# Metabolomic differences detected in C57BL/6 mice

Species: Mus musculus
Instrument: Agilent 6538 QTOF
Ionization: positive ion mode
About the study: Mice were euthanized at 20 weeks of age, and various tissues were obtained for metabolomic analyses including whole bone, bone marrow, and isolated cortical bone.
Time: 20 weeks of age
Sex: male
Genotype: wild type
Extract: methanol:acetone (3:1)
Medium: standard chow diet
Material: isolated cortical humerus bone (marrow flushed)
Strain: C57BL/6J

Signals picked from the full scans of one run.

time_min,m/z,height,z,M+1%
5.64,550.277,2.7e3,-,-
5.64,257.242,2.3e3,-,-
5.64,618.178,1.8e3,-,-
5.64,586.228,1.7e3,-,-
5.64,546.246,1.5e3,-,-
5.64,582.210,1.5e3,1,58
5.66,564.242,2.6e3,-,-
5.66,337.270,1.9e3,-,-
5.66,540.240,1.2e3,-,-
5.68,341.299,2.5e3,-,-
5.68,285.271,1.5e3,-,-
5.70,198.855,1.8e3,-,-
5.70,282.271,1.8e3,-,-
5.70,109.081,1.7e3,-,-
5.70,567.286,1.6e3,-,-
5.70,213.139,1.3e3,-,-
5.70,542.254,1.3e3,-,-
5.73,254.816,2.6e3,-,-
5.73,313.269,2.1e3,-,-
5.73,164.925,1.6e3,-,-
5.73,522.253,1.6e3,-,-
5.73,123.939,1.3e3,-,-
5.73,789.530,1.3e3,-,-
5.73,185.958,1.2e3,-,-
5.73,134.928,1.2e3,-,-
5.75,476.269,5.8e3,1,29
5.75,500.267,2.9e3,1,48
5.75,498.247,2.5e3,-,-
5.75,1521.955,1.3e3,1,54
5.75,436.275,1.3e3,-,-
5.77,196.860,1.7e3,-,-
5.77,452.269,1.5e3,-,-
5.77,144.137,1.4e3,-,-
5.77,110.912,1.2e3,-,-
5.80,126.965,4.2e3,-,-
5.80,114.891,2.2e3,-,-
5.80,227.000,1.8e3,-,-
5.82,491.786,5.8e3,2,49
5.82,506.306,3.0e3,-,-
5.82,197.974,2.9e3,-,-
5.82,651.526,2.4e3,1,47
5.82,981.514,1.5e3,-,-
5.82,935.545,1.4e3,-,-
5.82,328.727,1.4e3,-,-
5.84,502.751,4.3e3,-,-
5.84,965.539,3.7e3,1,54
5.84,931.519,3.2e3,1,51
5.84,310.016,2.9e3,-,-
5.84,888.558,2.7e3,1,41
5.84,925.511,1.7e3,-,-
5.84,943.476,1.4e3,-,-
5.84,165.135,1.3e3,-,-
5.84,132.928,1.3e3,-,-
5.84,988.612,1.2e3,-,-
5.86,256.818,2.9e3,-,-
5.86,933.531,2.6e3,1,58
5.86,113.935,2.4e3,-,-
5.86,211.993,1.9e3,-,-
5.86,135.102,1.8e3,-,-
5.86,240.235,1.6e3,-,-
5.86,206.020,1.3e3,-,-
5.86,653.543,1.2e3,-,-
5.89,900.546,4.7e3,1,56
5.89,440.308,2.3e3,-,-
5.89,258.812,2.2e3,-,-
5.89,567.037,1.5e3,-,-
5.89,288.032,1.4e3,-,-
5.89,599.497,1.4e3,-,-
5.91,553.079,7.0e3,-,-
5.91,887.552,3.6e3,-,-
5.91,493.105,2.8e3,-,-
5.91,876.537,2.8e3,1,81
5.91,541.056,2.3e3,-,-
5.91,305.154,2.3e3,-,-
5.91,141.134,2.2e3,-,-
5.91,569.052,1.9e3,-,-
5.91,563.028,1.7e3,-,-
5.91,550.318,1.7e3,-,-
5.91,393.081,1.4e3,-,-
5.91,624.993,1.3e3,-,-
5.93,471.122,7.2e3,1,21
5.93,453.164,7.0e3,-,-
5.93,611.039,3.3e3,-,-
5.93,254.039,2.6e3,-,-
5.93,256.261,1.7e3,-,-
5.93,885.534,1.7e3,-,-
5.93,603.532,1.4e3,-,-
5.95,139.100,7.0e3,-,-
5.95,511.098,4.8e3,1,35
5.95,901.309,4.3e3,1,50
5.95,565.035,3.6e3,1,29
5.95,555.076,3.3e3,-,-
5.95,613.035,2.3e3,-,-
5.95,254.044,1.8e3,-,-
5.95,505.078,1.8e3,-,-
5.95,589.305,1.6e3,-,-
5.95,989.469,1.4e3,-,-
5.95,587.112,1.2e3,-,-
5.95,638.059,1.2e3,-,-
5.98,923.293,4.4e3,-,-
5.98,914.522,4.3e3,1,51
5.98,507.081,4.1e3,1,22
5.98,944.465,3.2e3,1,59
5.98,972.482,2.2e3,1,61
5.98,912.509,2.2e3,-,-
5.98,860.607,2.1e3,-,-
5.98,445.754,1.9e3,-,-
5.98,945.275,1.9e3,1,60
5.98,872.548,1.8e3,-,-
5.98,928.483,1.8e3,1,87
5.98,862.617,1.7e3,-,-
5.98,926.481,1.7e3,-,-
5.98,554.085,1.5e3,-,-
5.98,247.529,1.4e3,-,-
5.98,161.101,1.3e3,-,-
5.98,968.461,1.3e3,-,-
5.98,967.254,1.1e3,-,-
6.00,820.573,7.6e3,-,-
6.00,818.591,6.7e3,1,47
6.00,385.165,5.8e3,-,-
6.00,766.569,4.8e3,-,-
6.00,431.241,4.4e3,-,-
6.00,574.240,4.2e3,-,-
6.00,913.518,3.8e3,-,-
6.00,902.475,3.0e3,1,50
6.00,835.021,2.6e3,-,-
6.00,580.097,2.5e3,-,-
6.00,116.102,2.4e3,-,-
6.00,525.253,2.3e3,-,-
6.00,842.558,2.2e3,-,-
6.00,868.516,2.1e3,-,-
6.00,1016.373,2.0e3,1,53
6.00,958.416,2.0e3,1,52
6.00,956.412,1.8e3,1,86
6.00,850.532,1.7e3,-,-
6.00,1002.414,1.5e3,-,-
6.00,1302.687,1.3e3,-,-
6.00,571.053,1.3e3,-,-
6.00,1029.436,1.2e3,-,-
6.00,892.533,1.2e3,-,-
6.00,984.437,1.2e3,-,-
6.02,431.746,7.7e3,2,49
6.02,166.128,6.2e3,-,-
6.02,796.602,5.9e3,1,42
6.02,430.742,4.5e3,-,-
6.02,898.460,4.3e3,1,55
6.02,802.531,4.0e3,1,68
6.02,383.161,3.8e3,-,-
6.02,432.744,3.6e3,-,-
6.02,1256.711,3.5e3,1,76
6.02,1278.695,3.4e3,1,75
6.02,816.573,3.4e3,-,-
6.02,890.522,3.0e3,1,49
6.02,896.457,3.0e3,1,50
6.02,656.819,2.9e3,-,-
6.02,836.026,2.4e3,-,-
6.02,418.744,2.3e3,-,-
6.02,922.463,2.0e3,1,86
6.02,363.155,2.0e3,-,-
6.02,971.480,1.9e3,-,-
6.02,1300.673,1.8e3,-,-
6.02,960.427,1.8e3,1,48
6.02,908.488,1.8e3,-,-
6.02,1014.373,1.7e3,-,-
6.02,592.086,1.6e3,-,-
6.02,906.489,1.5e3,-,-
6.02,920.458,1.5e3,1,91
6.02,870.523,1.4e3,-,-
6.05,862.498,5.5e3,1,47
6.05,808.691,3.9e3,-,-
6.05,826.521,3.9e3,-,-
6.05,1009.565,3.2e3,1,71
6.05,361.163,3.0e3,-,-
6.05,198.125,2.5e3,-,-
6.05,490.113,2.3e3,-,-
6.05,1232.715,2.2e3,-,-
6.05,509.072,1.8e3,-,-
6.05,924.298,1.8e3,-,-
6.05,1254.693,1.8e3,1,74
6.05,1004.419,1.8e3,1,72
6.05,626.255,1.7e3,-,-
6.05,980.417,1.6e3,1,64
6.05,954.415,1.3e3,-,-
6.05,1025.540,1.2e3,-,-
6.07,548.101,5.9e3,1,27
6.07,513.799,5.8e3,-,-
6.07,527.815,4.1e3,2,52
6.07,113.068,4.0e3,-,-
6.07,506.353,3.7e3,-,-
6.07,419.741,3.0e3,-,-
6.07,246.529,2.9e3,-,-
6.07,880.482,1.6e3,-,-
6.07,878.481,1.6e3,-,-
6.07,668.997,1.3e3,-,-
6.09,822.546,4.5e3,-,-
6.09,771.604,4.4e3,-,-
6.09,502.323,3.7e3,-,-
6.09,504.336,3.7e3,-,-
6.09,742.562,1.9e3,-,-
6.09,316.924,1.2e3,-,-
6.11,337.161,5.5e3,-,-
6.11,772.609,5.4e3,-,-
6.11,406.740,3.4e3,-,-
6.11,546.100,3.0e3,-,-
6.11,867.530,2.9e3,1,64
6.11,866.525,2.5e3,-,-
6.11,139.984,1.5e3,-,-
6.11,476.307,1.4e3,-,-
6.11,882.495,1.3e3,-,-
6.14,747.594,7.0e3,-,-
6.14,766.560,5.8e3,1,35
6.14,407.744,5.8e3,-,-
6.14,838.502,5.1e3,1,61
6.14,850.464,3.1e3,1,51
6.14,226.158,3.0e3,-,-
6.14,339.176,2.7e3,-,-
6.14,335.159,2.7e3,-,-
6.14,836.533,2.4e3,1,58
6.14,908.417,2.1e3,-,-
6.14,966.377,1.3e3,-,-
6.14,349.176,1.2e3,-,-
6.16,113.939,3.4e3,-,-
6.16,114.955,2.4e3,-,-
6.16,242.039,2.0e3,-,-
6.16,752.509,1.9e3,1,42
6.16,842.513,1.8e3,-,-
6.16,395.215,1.6e3,-,-
6.18,718.565,4.8e3,-,-
6.18,812.543,3.6e3,-,-
6.18,814.546,2.5e3,-,-
6.18,255.088,1.3e3,-,-
6.20,720.580,5.2e3,1,53
6.20,728.509,3.8e3,-,-
6.20,151.126,1.6e3,-,-
6.20,153.116,1.2e3,-,-
6.23,570.272,4.8e3,1,38
6.23,126.089,4.6e3,-,-
6.23,692.552,2.6e3,-,-
6.23,186.105,2.3e3,-,-
6.23,264.024,1.9e3,-,-
6.23,112.891,1.6e3,-,-
6.23,175.150,1.4e3,-,-
6.23,258.812,1.4e3,-,-
6.25,220.064,6.3e3,-,-
6.25,256.127,5.2e3,-,-
6.25,112.895,3.1e3,-,-
6.25,156.135,2.2e3,-,-
6.25,254.821,2.2e3,-,-
6.25,177.024,1.9e3,-,-
6.25,592.256,1.7e3,-,-
6.25,240.241,1.7e3,-,-
6.25,338.337,1.2e3,-,-
6.27,546.279,5.4e3,2,55
6.27,535.811,5.3e3,2,46
6.27,300.090,2.1e3,-,-
6.29,159.073,4.3e3,-,-
6.29,132.075,4.1e3,-,-
6.29,281.839,1.4e3,-,-
6.29,196.860,1.3e3,-,-
6.29,158.070,1.2e3,-,-
6.29,856.570,1.2e3,1,57
6.32,527.312,3.1e3,-,-
6.32,123.962,2.8e3,-,-
6.32,282.277,1.4e3,-,-
6.32,524.289,1.3e3,-,-
6.32,899.557,1.3e3,-,-
6.34,853.568,3.1e3,1,61
6.34,116.970,1.8e3,-,-
6.34,111.088,1.4e3,-,-
6.34,450.282,1.2e3,-,-
6.34,328.727,1.1e3,-,-
6.36,137.962,7.7e3,-,-
6.36,548.288,2.6e3,1,32
6.36,254.144,1.6e3,-,-
6.36,851.560,1.3e3,-,-
6.36,633.333,1.3e3,-,-
6.39,127.971,1.3e3,-,-
6.39,256.255,1.2e3,-,-
6.41,526.306,7.0e3,-,-
6.41,305.154,2.7e3,-,-
6.41,182.958,2.0e3,-,-
6.41,198.860,1.4e3,-,-
6.41,127.959,1.3e3,-,-
6.43,217.097,3.6e3,-,-
6.43,141.933,3.4e3,-,-
6.45,135.102,1.5e3,-,-
6.48,230.092,4.2e3,-,-
6.48,116.102,3.3e3,-,-
6.48,138.965,2.0e3,-,-
6.48,1221.977,1.4e3,-,-
6.48,666.426,1.3e3,-,-
6.48,211.017,1.3e3,-,-
6.50,557.825,5.0e3,2,62
6.50,568.289,4.5e3,-,-
6.50,279.927,2.1e3,-,-
6.50,252.075,1.8e3,-,-
6.50,571.843,1.7e3,-,-
6.50,151.126,1.7e3,-,-
6.50,643.279,1.5e3,-,-
6.50,603.284,1.3e3,-,-
6.52,139.121,5.4e3,-,-
6.52,186.100,4.0e3,-,-
6.52,146.014,2.1e3,-,-
6.52,164.925,1.9e3,-,-
6.52,274.052,1.2e3,-,-
6.54,210.013,7.1e3,-,-
6.54,125.964,2.1e3,-,-
6.54,188.031,1.6e3,-,-
6.54,281.921,1.4e3,-,-
6.57,813.673,3.3e3,-,-
6.57,149.021,3.2e3,-,-
6.57,195.053,2.2e3,-,-
6.57,815.688,1.9e3,-,-
6.57,161.101,1.7e3,-,-
6.57,298.118,1.5e3,-,-
6.57,434.294,1.1e3,-,-
6.59,811.661,4.2e3,1,44
6.59,104.954,2.7e3,-,-
6.59,320.096,1.8e3,-,-
6.59,639.703,1.5e3,-,-
6.59,337.883,1.2e3,-,-
6.61,623.308,2.2e3,-,-
6.61,344.158,2.1e3,-,-
6.61,280.073,1.8e3,-,-
6.61,277.923,1.4e3,-,-
6.61,283.833,1.1e3,-,-
6.64,358.136,4.0e3,-,-
6.64,161.106,1.8e3,-,-
6.64,176.141,1.7e3,-,-
6.64,225.985,1.5e3,-,-
6.64,130.930,1.4e3,-,-
6.66,380.117,3.9e3,-,-
6.66,335.993,1.3e3,-,-
6.66,367.143,1.3e3,-,-
6.66,645.292,1.2e3,-,-
6.68,242.126,6.2e3,-,-
6.68,166.128,4.5e3,-,-
6.68,379.243,2.8e3,-,-
6.68,310.095,1.8e3,-,-
6.68,234.060,1.8e3,-,-
6.68,134.928,1.6e3,-,-
6.68,264.109,1.4e3,-,-
6.68,314.150,1.3e3,-,-
6.68,264.262,1.2e3,-,-
6.70,221.030,6.8e3,-,-
6.70,725.546,5.8e3,1,42
6.70,286.117,5.5e3,1,23
6.70,590.302,4.1e3,-,-
6.70,309.104,3.2e3,-,-
6.70,203.145,2.9e3,-,-
6.70,343.281,2.8e3,-,-
6.70,705.573,2.7e3,-,-
6.70,256.066,2.2e3,-,-
6.70,395.872,2.0e3,3,64
6.70,324.072,1.9e3,-,-
6.70,453.164,1.2e3,-,-
6.70,205.038,1.2e3,-,-
6.70,234.971,1.1e3,-,-
6.73,276.094,6.7e3,1,18
6.73,579.838,4.7e3,-,-
6.73,701.551,3.4e3,-,-
6.73,333.995,2.7e3,-,-
6.73,300.054,2.6e3,-,-
6.73,130.048,1.8e3,-,-
6.73,109.081,1.2e3,-,-
6.73,608.386,1.2e3,-,-
6.73,452.165,1.2e3,-,-
6.75,107.965,6.8e3,-,-
6.75,331.996,4.2e3,-,-
6.75,298.076,4.0e3,-,-
6.75,200.079,2.3e3,-,-
6.75,322.040,2.1e3,-,-
6.75,244.072,1.6e3,-,-
6.75,245.095,1.4e3,-,-
6.77,172.952,1.9e3,-,-
6.77,232.106,1.7e3,-,-
6.77,211.012,1.5e3,-,-
6.77,174.952,1.3e3,-,-
6.79,580.348,3.2e3,1,35
6.79,335.987,1.4e3,-,-
6.82,129.933,2.1e3,-,-
6.82,589.305,1.9e3,2,83
6.84,120.078,4.0e3,-,-
6.84,506.353,1.6e3,-,-
6.84,236.830,1.6e3,-,-
6.84,111.088,1.5e3,-,-
6.84,285.271,1.3e3,-,-
6.86,217.097,4.6e3,-,-
6.89,217.103,4.2e3,-,-
6.89,132.928,2.8e3,-,-
6.89,552.392,2.3e3,-,-
6.89,716.190,1.4e3,-,-
6.91,601.850,5.6e3,-,-
6.91,622.249,4.3e3,1,54
6.91,660.228,4.0e3,-,-
6.91,362.109,3.7e3,-,-
6.91,531.240,3.0e3,-,-
6.91,295.655,2.7e3,-,-
6.91,612.820,2.3e3,-,-
6.91,108.910,2.1e3,-,-
